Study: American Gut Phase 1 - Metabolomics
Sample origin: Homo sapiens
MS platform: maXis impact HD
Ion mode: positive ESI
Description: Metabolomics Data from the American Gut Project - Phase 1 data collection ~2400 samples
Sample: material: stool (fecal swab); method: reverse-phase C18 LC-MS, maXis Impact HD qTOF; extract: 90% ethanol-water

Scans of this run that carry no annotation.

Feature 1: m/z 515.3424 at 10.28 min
[
90.0639:391
272.2399:456
281.0628:521
342.1252:586
350.2701:434
404.2929:521
411.2618:391
428.2705:521
469.3696:478
470.2914:369
470.3181:478
495.4352:673
512.3553:586
512.5036:999
513.5237:347
513.8207:673
]

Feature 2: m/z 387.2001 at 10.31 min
[
123.0412:44
153.9773:41
174.9913:30
249.0997:41
312.3253:60
341.1906:108
343.1971:30
345.0599:39
385.2593:88
385.2790:115
387.1992:999
]

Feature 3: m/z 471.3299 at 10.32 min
[
123.8840:61
181.1192:42
246.0648:73
252.1202:54
299.2490:52
377.1200:47
401.1910:63
429.2429:56
429.2769:59
468.4044:59
469.2123:92
469.3139:47
469.3656:68
471.3261:999
]

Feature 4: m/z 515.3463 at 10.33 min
[
171.1203:22
203.0175:33
275.2251:26
289.0125:33
290.8018:46
313.2042:44
327.1651:31
358.1529:25
395.1009:38
429.2134:26
447.0012:37
465.2227:35
512.4925:33
513.3354:23
513.8111:31
515.3533:999
]

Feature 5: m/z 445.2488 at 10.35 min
[
99.0843:399
149.0227:349
156.1995:225
187.0363:437
225.0415:237
279.0292:287
341.6621:200
354.1831:337
374.1860:349
390.2144:300
390.7069:312
404.2187:362
436.9074:300
443.2569:250
443.2939:999
443.3383:999
]

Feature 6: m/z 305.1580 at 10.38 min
[
78.9770:68
172.0185:103
294.9178:61
303.1090:68
303.1276:93
303.1740:61
305.1549:999
]

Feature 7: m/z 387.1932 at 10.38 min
[
133.0903:364
272.2078:470
283.1527:505
318.9564:529
341.1932:470
343.1992:306
348.9635:282
359.1924:235
385.1778:353
385.2577:999
]

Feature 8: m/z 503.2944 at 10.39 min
[
218.9507:250
336.9934:290
341.3157:200
391.3202:200
434.4747:250
457.2820:999
458.2714:430
484.4081:200
500.3661:230
501.3228:500
501.3824:300
]

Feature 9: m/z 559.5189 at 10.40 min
[
124.0862:90
155.0668:90
183.0619:124
185.1519:79
200.1231:109
203.1242:173
259.8955:116
267.2085:71
389.2562:68
393.2087:79
428.0389:113
457.2763:64
458.2652:86
471.9579:132
493.0016:71
501.3087:113
514.3817:71
515.1638:128
515.3139:323
515.3777:94
525.4460:75
532.7936:86
536.3627:83
537.7898:68
540.5199:60
556.3524:135
556.4253:116
557.3685:109
557.4377:90
559.5228:999
]

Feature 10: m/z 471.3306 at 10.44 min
[
105.0685:80
140.9059:84
181.1641:84
186.0846:67
210.8952:74
212.1362:87
269.2237:77
283.2626:74
294.0889:107
314.0250:87
344.9280:63
345.1030:97
397.3105:104
423.3147:60
426.2913:70
449.0120:60
468.2397:63
468.3779:104
469.2020:63
469.3084:130
469.3645:74
469.4073:114
471.3253:999
]

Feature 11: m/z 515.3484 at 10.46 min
[
84.0623:66
97.0968:49
98.9853:61
115.9663:32
117.0884:45
177.1082:32
178.9528:61
188.0806:44
221.0817:34
225.0231:49
256.2671:91
265.2659:38
283.2622:49
311.2977:72
381.3038:55
426.7912:42
427.2708:36
469.3036:74
474.2776:36
488.4153:40
496.3633:44
497.3289:30
512.1765:30
512.3657:45
512.4346:34
512.4738:47
515.3542:999
]

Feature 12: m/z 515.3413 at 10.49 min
[
195.0193:725
271.0012:500
299.2740:574
320.9875:849
351.2567:574
395.2083:725
431.2269:500
433.0006:450
469.8463:749
496.3813:400
512.5045:999
513.3655:774
513.4920:749
]

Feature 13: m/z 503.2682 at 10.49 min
[
101.0566:166
207.0166:190
357.3017:190
360.3827:254
388.2622:135
399.2426:230
400.2305:166
403.2267:151
412.2725:174
443.3383:159
457.2189:143
457.2742:619
458.2887:349
461.8087:151
465.4146:143
484.4813:159
487.2688:174
501.3375:999
501.3837:246
]

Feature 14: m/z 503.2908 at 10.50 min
[
89.0608:78
158.9469:35
173.1349:44
224.0529:38
265.0653:33
457.2626:159
458.3022:31
468.3643:47
475.2843:106
484.4720:29
500.5042:31
501.3027:44
503.2851:999
]

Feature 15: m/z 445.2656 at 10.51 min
[
241.0013:176
341.1893:225
389.2596:421
399.1983:333
399.2331:216
399.2635:470
400.2448:225
401.2412:196
404.8939:206
419.7920:176
424.4494:196
443.1589:206
443.2937:754
443.3462:999
]
